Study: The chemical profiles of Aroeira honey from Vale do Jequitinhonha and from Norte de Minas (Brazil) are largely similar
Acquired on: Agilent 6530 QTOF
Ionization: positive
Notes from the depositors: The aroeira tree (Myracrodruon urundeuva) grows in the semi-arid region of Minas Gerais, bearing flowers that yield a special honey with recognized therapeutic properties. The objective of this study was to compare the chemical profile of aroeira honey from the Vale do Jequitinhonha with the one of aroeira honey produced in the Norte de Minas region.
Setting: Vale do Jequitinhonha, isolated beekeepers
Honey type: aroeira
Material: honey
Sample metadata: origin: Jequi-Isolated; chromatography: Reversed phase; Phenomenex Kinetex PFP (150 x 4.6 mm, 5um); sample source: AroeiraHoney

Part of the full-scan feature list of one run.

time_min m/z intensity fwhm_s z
3.38 378.182 1.0e3 5 -
3.39 345.057 1.0e3 3 -
3.39 275.107 1.0e3 6 -
3.40 241.944 2.2e3 12 -
3.40 102.128 1.6e3 8 -
3.40 329.169 1.5e3 4 -
3.42 204.056 1.9e3 18 -
3.42 201.007 1.5e3 14 -
3.43 219.050 1.4e3 13 -
3.43 134.062 2.1e3 8 -
3.43 109.944 1.6e3 7 -
3.44 122.097 2.6e3 4 -
3.44 125.928 1.7e3 3 -
3.44 152.069 1.3e3 5 -
3.44 107.050 1.3e3 11 -
3.44 166.960 1.3e3 22 -
3.44 122.057 1.2e3 7 -
3.46 102.945 1.0e3 29 -
3.47 256.991 9.8e2 11 -
3.48 146.081 1.2e3 16 -
3.48 137.965 1.2e3 13 -
3.48 154.976 9.8e2 4 -
3.53 130.993 1.3e3 10 -
3.53 250.089 1.1e3 9 -
3.54 240.943 2.4e3 143 -
3.54 141.003 1.2e3 8 -
3.54 294.099 1.1e3 6 -
3.55 110.009 1.8e3 5 -
3.55 216.979 1.1e3 14 -
3.56 366.111 1.6e3 7 1
3.56 104.009 1.3e3 15 -
3.59 109.944 2.5e3 3 -
3.60 121.029 3.2e3 6 -
3.60 122.097 3.1e3 4 -
3.60 125.927 1.1e3 5 -
3.60 245.074 1.0e3 7 -
3.61 149.060 2.3e3 6 -
3.61 315.158 2.1e3 8 -
3.61 167.034 1.7e3 13 -
3.61 255.268 1.2e3 4 -
3.62 303.147 9.8e2 14 -
3.63 201.010 1.1e3 7 -
3.64 297.241 2.2e3 16 -
3.64 137.966 1.5e3 6 -
3.65 122.053 1.5e3 3 -
3.65 238.071 1.4e3 8 -
3.65 274.092 1.2e3 7 -
3.66 366.108 1.1e3 13 -
3.68 140.955 1.3e3 5 -
3.68 256.084 1.2e3 9 -
3.69 134.061 1.5e3 9 -
3.69 198.931 1.2e3 11 -
3.69 128.069 1.1e3 3 -
3.69 219.044 1.0e3 4 -
3.70 166.958 1.5e3 11 -
3.70 174.992 1.2e3 22 -
3.70 141.003 1.1e3 11 -
3.70 303.069 1.1e3 12 -
3.70 353.303 1.4e3 44 -
3.70 146.084 1.0e3 7 -
3.71 137.046 3.2e3 9 -
3.71 137.964 1.3e3 47 -
3.72 270.968 1.0e3 4 -
3.73 158.999 1.5e3 6 -
3.74 265.026 2.2e3 5 -
3.75 122.967 1.4e3 3 -
3.75 132.004 1.0e3 6 -
3.76 329.082 1.5e3 6 -
3.76 186.968 1.3e3 11 -
3.77 244.942 1.8e3 32 -
3.77 126.967 1.1e3 13 -
3.78 111.048 1.2e3 6 -
3.79 138.964 3.1e3 30 -
3.79 122.097 2.7e3 4 -
3.79 393.298 2.6e3 72 -
3.79 109.945 1.8e3 3 -
3.79 193.930 1.1e3 19 -
3.81 116.071 2.6e3 10 -
3.81 241.944 2.0e3 17 -
3.81 273.183 1.6e3 10 -
3.83 339.127 4.3e3 23 -
3.83 120.954 2.5e3 31 -
3.83 152.904 1.7e3 28 -
3.83 371.316 1.1e3 33 -
3.84 138.052 1.1e3 12 -
3.85 113.035 2.5e3 8 -
3.86 113.964 2.9e3 4 -
3.86 265.024 2.0e3 15 -
3.86 123.080 1.1e3 4 -
3.86 275.112 1.4e3 12 -
3.87 140.986 1.0e3 6 -
3.89 122.053 1.3e3 4 -
3.90 105.033 9.6e2 20 -
3.91 167.996 1.1e3 4 -
3.91 254.993 1.1e3 5 -
3.91 392.289 1.1e3 39 -
3.92 130.051 2.8e3 7 -
3.92 340.129 1.2e3 16 -
3.92 122.056 1.1e3 22 -
3.93 174.990 1.4e3 8 -
